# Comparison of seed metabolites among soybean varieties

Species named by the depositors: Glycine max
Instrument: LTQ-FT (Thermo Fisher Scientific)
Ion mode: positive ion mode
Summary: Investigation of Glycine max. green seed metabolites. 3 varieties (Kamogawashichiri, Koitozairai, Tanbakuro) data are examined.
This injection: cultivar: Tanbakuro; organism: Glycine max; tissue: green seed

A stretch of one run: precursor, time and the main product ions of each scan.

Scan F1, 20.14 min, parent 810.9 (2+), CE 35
736.6,100% / 680.5,38% / 679.8,37% / 737.6,29% / 1164.6,23% / 788.2,18% / 1221.6,12% / 723.1,11% / 666.6,11% / 1165.6,11% / 665.8,11% / 1065.5,9% / 722.4,8% / 794.1,7% / 793.4,6% / 1222.6,6% / 681.5,6% / 1066.6,6% / 727.6,5% / 1166.6,5% / 728.6,5% / 994.5,5% / 789.2,4% / 1223.7,3% / 735.8,3%

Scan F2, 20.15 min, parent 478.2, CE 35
460.0,100% / 322.1,54% / 193.2,3% / 461.1,3%

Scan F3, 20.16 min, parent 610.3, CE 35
448.3,100% / 397.3,96% / 577.4,29% / 398.3,26% / 449.3,24% / 195.2,15% / 365.2,14% / 436.3,13% / 368.3,9% / 396.6,9% / 578.3,8% / 236.3,6% / 593.4,5% / 366.3,4% / 369.3,4% / 174.3,4% / 592.3,4% / 591.2,4% / 224.2,4% / 399.3,4% / 395.3,3% / 413.3,3% / 437.3,3%

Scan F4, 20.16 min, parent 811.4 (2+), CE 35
736.6,100% / 680.1,53% / 737.6,19% / 1164.6,17% / 666.1,14% / 722.7,13% / 1165.6,12% / 681.1,12% / 788.6,12% / 787.9,9% / 793.2,9% / 1065.5,7% / 1221.6,7% / 1222.6,6% / 1066.6,5% / 723.5,5% / 727.8,5% / 994.5,4% / 1166.8,4% / 667.2,3%

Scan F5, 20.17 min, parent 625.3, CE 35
607.3,100% / 413.3,57% / 608.4,32% / 395.3,14% / 593.5,10% / 414.4,9% / 381.4,9% / 411.3,8% / 594.4,5% / 195.2,3% / 609.4,3%

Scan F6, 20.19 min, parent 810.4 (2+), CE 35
736.6,100% / 680.1,64% / 737.6,17% / 1164.6,17% / 722.7,15% / 681.1,12% / 787.9,12% / 1165.6,11% / 665.9,11% / 788.5,11% / 666.7,10% / 1221.6,9% / 793.3,8% / 1065.4,8% / 727.7,6% / 1066.6,6% / 1166.6,5% / 1222.7,5% / 994.4,4% / 794.3,4% / 723.6,3%

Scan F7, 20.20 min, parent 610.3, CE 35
397.2,100% / 448.3,86% / 449.3,22% / 577.3,22% / 398.3,21% / 195.1,13% / 368.2,11% / 365.2,11% / 436.2,10% / 236.2,8% / 578.3,6% / 591.3,6% / 366.3,5% / 450.3,4% / 437.3,4% / 395.3,4% / 399.4,4% / 592.3,4% / 434.3,3%

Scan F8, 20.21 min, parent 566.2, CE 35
419.2,100% / 203.0,35% / 437.3,29% / 229.1,21% / 420.3,16% / 547.9,14% / 385.4,12% / 185.2,11% / 438.3,8% / 193.0,8% / 384.5,7% / 219.0,7% / 266.1,7% / 204.1,6% / 401.3,6% / 241.2,6% / 383.3,6% / 548.5,5% / 472.9,5% / 191.2,4% / 211.2,4% / 348.2,4% / 302.2,3% / 332.5,3% / 433.2,3%

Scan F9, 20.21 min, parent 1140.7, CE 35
1081.7,100% / 1082.7,83% / 1121.7,46% / 1083.6,27% / 1122.7,25% / 1123.7,10% / 1084.6,10% / 1081.0,6% / 1010.7,6% / 1053.5,6% / 1124.8,4% / 1111.7,4% / 1054.7,4%

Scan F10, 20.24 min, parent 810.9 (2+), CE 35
736.7,100% / 680.1,59% / 737.6,20% / 1164.6,18% / 666.2,17% / 722.6,16% / 788.6,12% / 681.1,12% / 1165.6,10% / 787.9,9% / 1065.5,9% / 1221.6,9% / 793.1,9% / 1222.6,6% / 1166.6,5% / 994.5,5% / 727.6,5% / 723.6,5% / 1066.6,4%

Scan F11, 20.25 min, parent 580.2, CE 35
409.2,100% / 427.1,81% / 453.1,51% / 291.1,50% / 561.1,47% / 435.2,32% / 410.2,27% / 301.2,24% / 428.1,18% / 289.1,18% / 247.2,17% / 562.2,17% / 439.1,14% / 411.2,14% / 287.3,11% / 271.1,11% / 454.1,9% / 292.2,9% / 421.1,8% / 436.2,8% / 275.2,8% / 302.2,7% / 273.2,6% / 303.1,5% / 313.2,5% / 299.1,4% / 290.3,4% / 412.2,4% / 333.2,3% / 423.2,3%

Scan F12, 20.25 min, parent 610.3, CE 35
397.2,100% / 448.3,88% / 398.3,28% / 449.3,24% / 577.4,22% / 436.2,17% / 195.0,16% / 365.2,11% / 368.3,10% / 578.3,8% / 236.2,8% / 450.3,6% / 366.3,4% / 395.4,4% / 591.2,4% / 174.1,3% / 399.4,3% / 434.3,3% / 369.4,3%

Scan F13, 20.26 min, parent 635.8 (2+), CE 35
574.3,100% / 583.1,58% / 1034.5,44% / 583.9,27% / 1052.4,27% / 569.8,17% / 1035.5,15% / 569.2,14% / 561.5,12% / 560.3,12% / 899.3,9% / 1054.4,8% / 575.5,7% / 604.5,6% / 585.8,5% / 1166.5,5% / 900.4,4% / 836.5,4% / 1053.4,4% / 523.2,4% / 527.0,4% / 507.9,4% / 517.8,4% / 1165.6,4% / 372.3,3% / 440.5,3% / 682.5,3% / 965.5,3%

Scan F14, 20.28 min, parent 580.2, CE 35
409.1,100% / 427.1,75% / 291.1,55% / 453.1,54% / 561.2,51% / 435.2,35% / 410.1,28% / 247.2,22% / 301.1,21% / 411.2,18% / 289.1,18% / 428.1,17% / 562.1,14% / 439.2,14% / 454.2,13% / 287.2,11% / 275.2,9% / 273.2,9% / 436.1,9% / 292.1,8% / 421.2,8% / 271.2,7% / 303.2,7% / 313.1,6% / 302.0,5% / 283.2,4% / 299.1,4% / 412.3,4% / 563.1,4% / 288.2,3% / 290.2,3% / 333.1,3%

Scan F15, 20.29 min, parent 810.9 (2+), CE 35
736.3,100% / 737.1,97% / 680.6,58% / 679.9,55% / 666.2,37% / 1164.6,30% / 722.7,28% / 788.1,24% / 1165.6,21% / 1065.5,15% / 793.7,14% / 1221.6,14% / 1222.7,12% / 727.8,11% / 994.5,10% / 1166.7,7% / 1066.5,6% / 789.1,6% / 681.6,6% / 667.1,6% / 793.0,5% / 995.5,5% / 308.3,4% / 738.6,4% / 1359.7,3% / 724.2,3% / 794.4,3% / 555.3,3%

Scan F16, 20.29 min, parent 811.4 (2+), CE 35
736.6,100% / 679.8,36% / 680.6,32% / 737.6,21% / 1164.6,17% / 788.1,17% / 722.7,15% / 666.2,13% / 1165.6,13% / 727.9,9% / 1065.5,8% / 1222.7,8% / 1221.7,7% / 681.5,6% / 1066.6,5% / 994.5,5% / 793.2,5% / 789.1,4% / 723.5,4% / 793.9,4% / 667.0,3% / 308.3,3% / 995.5,3%

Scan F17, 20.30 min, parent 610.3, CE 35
397.3,100% / 448.2,94% / 577.4,27% / 398.3,23% / 449.3,21% / 195.1,15% / 436.1,15% / 365.2,13% / 236.3,11% / 368.3,10% / 578.3,9% / 450.2,5% / 366.4,5% / 434.3,5% / 396.2,4% / 591.3,4% / 224.2,4% / 437.2,4% / 395.3,3%

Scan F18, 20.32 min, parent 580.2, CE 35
409.2,100% / 427.0,77% / 453.0,61% / 291.2,57% / 561.1,47% / 435.2,30% / 301.0,24% / 410.2,23% / 289.1,21% / 247.2,19% / 562.1,15% / 411.2,13% / 428.0,12% / 454.2,12% / 439.2,11% / 271.2,10% / 287.2,10% / 436.2,9% / 273.2,9% / 275.1,8% / 421.1,7% / 292.3,7% / 303.2,6% / 333.1,6% / 313.1,5% / 302.1,4% / 299.2,4% / 412.2,3% / 290.3,3%

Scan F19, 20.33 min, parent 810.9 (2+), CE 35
737.1,100% / 736.4,100% / 680.1,98% / 1164.7,36% / 666.2,26% / 681.0,23% / 1221.6,23% / 723.2,20% / 788.6,19% / 787.8,19% / 1165.6,17% / 722.4,16% / 793.2,15% / 1065.5,14% / 994.7,12% / 1166.6,11% / 1222.7,11% / 727.6,11% / 738.1,9% / 1066.4,8% / 794.0,8% / 1223.7,6% / 728.5,6% / 667.0,5% / 681.8,5% / 308.3,5% / 439.0,5% / 995.5,4% / 456.3,4% / 682.7,4% / 724.1,4% / 1167.6,3% / 538.3,3%

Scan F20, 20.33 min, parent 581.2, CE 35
409.1,100% / 427.0,95% / 453.1,63% / 291.2,55% / 410.2,55% / 561.2,45% / 428.1,41% / 562.2,34% / 454.1,32% / 435.1,32% / 301.1,29% / 247.2,27% / 411.3,25% / 436.2,17% / 289.2,17% / 292.1,15% / 439.1,15% / 303.3,11% / 271.2,10% / 412.2,9% / 273.2,8% / 275.2,8% / 313.2,8% / 302.3,8% / 421.0,7% / 563.2,7% / 440.2,7% / 287.1,6% / 290.3,6% / 248.2,6% / 272.3,4% / 429.1,4% / 333.1,4% / 293.1,4% / 423.1,4% / 422.2,4%

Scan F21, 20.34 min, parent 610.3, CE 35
397.2,100% / 448.3,99% / 398.3,25% / 449.3,24% / 577.3,23% / 195.1,16% / 365.2,14% / 436.2,13% / 578.3,10% / 368.3,9% / 236.3,8% / 366.3,5% / 450.3,4% / 591.3,3%

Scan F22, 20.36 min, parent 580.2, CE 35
409.1,100% / 427.1,74% / 561.2,58% / 291.1,56% / 453.2,50% / 435.2,36% / 410.2,26% / 301.1,23% / 247.1,19% / 411.2,17% / 289.1,14% / 428.1,14% / 439.2,13% / 271.3,13% / 562.2,12% / 454.3,11% / 287.1,11% / 436.2,10% / 292.2,8% / 273.1,7% / 313.2,6% / 275.2,5% / 421.2,5% / 333.2,4% / 259.2,4% / 452.5,4% / 299.3,4% / 302.2,4% / 303.3,4% / 288.2,3% / 283.2,3%

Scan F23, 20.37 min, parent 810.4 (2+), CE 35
736.6,100% / 680.1,61% / 737.6,22% / 1164.7,20% / 788.2,20% / 722.7,18% / 665.9,14% / 681.1,11% / 1165.7,10% / 793.4,10% / 666.7,10% / 1221.7,9% / 1065.5,6% / 1066.6,5% / 1222.7,5% / 308.3,4% / 994.7,4% / 723.7,3%

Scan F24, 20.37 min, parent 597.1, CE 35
207.1,100% / 579.2,8% / 175.1,7% / 288.2,7% / 181.2,7% / 373.0,7% / 287.3,6%

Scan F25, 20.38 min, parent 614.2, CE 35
207.1,100% / 596.7,38% / 596.1,15% / 579.0,12% / 398.7,11% / 450.4,6% / 372.8,6% / 448.4,3% / 561.3,3% / 192.1,3% / 595.5,3%

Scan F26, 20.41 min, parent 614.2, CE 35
207.2,100% / 596.1,26% / 596.7,22% / 578.9,10% / 399.2,7% / 175.0,7% / 372.9,7% / 595.1,5% / 398.3,4% / 400.1,4% / 577.9,3%

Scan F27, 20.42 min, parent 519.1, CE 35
271.1,100% / 272.1,12%

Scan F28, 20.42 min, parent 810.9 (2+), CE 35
736.7,100% / 680.1,56% / 1164.6,20% / 722.7,19% / 737.6,18% / 666.1,17% / 788.1,16% / 1165.6,12% / 681.1,11% / 1221.6,11% / 1065.6,9% / 793.7,7% / 727.5,6% / 1222.6,6% / 994.5,6% / 667.0,5% / 1066.6,5% / 728.6,5% / 308.3,5% / 723.7,4% / 1166.5,4% / 789.1,3% / 671.6,3%

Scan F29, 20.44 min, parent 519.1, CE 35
271.1,100% / 272.2,13%

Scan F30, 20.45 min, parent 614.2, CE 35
207.1,100% / 596.4,40% / 579.0,9% / 399.4,9% / 181.1,5% / 397.3,4% / 398.4,4% / 450.4,4% / 594.3,4% / 451.3,3%

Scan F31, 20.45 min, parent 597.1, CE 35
207.1,100% / 579.1,8% / 175.1,8% / 373.1,7% / 181.2,5%

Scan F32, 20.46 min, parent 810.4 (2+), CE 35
680.1,100% / 736.4,95% / 737.1,86% / 1164.6,29% / 666.2,27% / 681.0,23% / 722.6,21% / 788.2,20% / 1165.6,18% / 1221.6,16% / 1065.5,12% / 727.7,11% / 789.0,10% / 793.7,8% / 1222.7,8% / 994.5,7% / 1066.6,6% / 1166.7,6% / 737.9,6% / 667.2,5% / 1223.7,5% / 538.4,5% / 792.9,5% / 611.5,4% / 723.6,4% / 308.2,4% / 728.7,4% / 671.6,3% / 456.2,3% / 421.2,3%

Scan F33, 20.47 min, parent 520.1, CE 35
271.1,100% / 272.1,15%

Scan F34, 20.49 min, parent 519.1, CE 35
271.1,100% / 272.1,11%

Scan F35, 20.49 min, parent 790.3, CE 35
434.2,100% / 435.3,11%

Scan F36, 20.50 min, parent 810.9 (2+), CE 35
736.6,100% / 679.9,37% / 680.5,28% / 1164.6,27% / 737.6,23% / 1165.7,17% / 723.0,17% / 788.5,14% / 722.4,13% / 665.8,12% / 1065.5,11% / 666.6,11% / 1221.6,10% / 787.9,9% / 681.2,9% / 793.3,9% / 1222.6,7% / 1166.8,5% / 794.0,4% / 1066.6,4% / 994.6,4% / 421.4,3% / 308.3,3% / 727.4,3%

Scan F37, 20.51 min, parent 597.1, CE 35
207.1,100% / 579.1,9% / 175.0,6% / 181.1,6% / 373.1,5% / 434.2,4%

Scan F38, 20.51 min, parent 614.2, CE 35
207.1,100% / 596.5,50% / 595.7,18% / 451.2,13% / 400.3,11% / 372.9,11% / 450.3,10% / 399.3,10% / 175.3,9% / 579.3,8% / 591.2,8% / 547.7,7% / 548.4,7% / 415.3,6% / 594.5,6% / 305.0,6% / 449.4,6% / 398.2,5% / 565.9,5% / 448.3,5% / 582.0,5% / 580.3,4% / 374.8,4% / 229.3,4% / 189.4,4% / 181.3,4% / 397.2,4% / 252.4,3% / 549.2,3% / 321.0,3% / 287.3,3%

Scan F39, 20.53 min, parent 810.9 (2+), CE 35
736.6,100% / 680.6,36% / 679.8,31% / 737.6,22% / 1164.6,19% / 722.6,18% / 1165.6,12% / 665.9,12% / 666.6,11% / 787.9,10% / 1221.6,9% / 788.6,9% / 1065.6,7% / 727.7,6% / 1066.6,6% / 1222.6,6% / 994.5,5% / 1166.6,5% / 793.2,5% / 794.1,4% / 308.2,4%

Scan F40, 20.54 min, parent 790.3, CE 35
434.1,100% / 435.2,12%
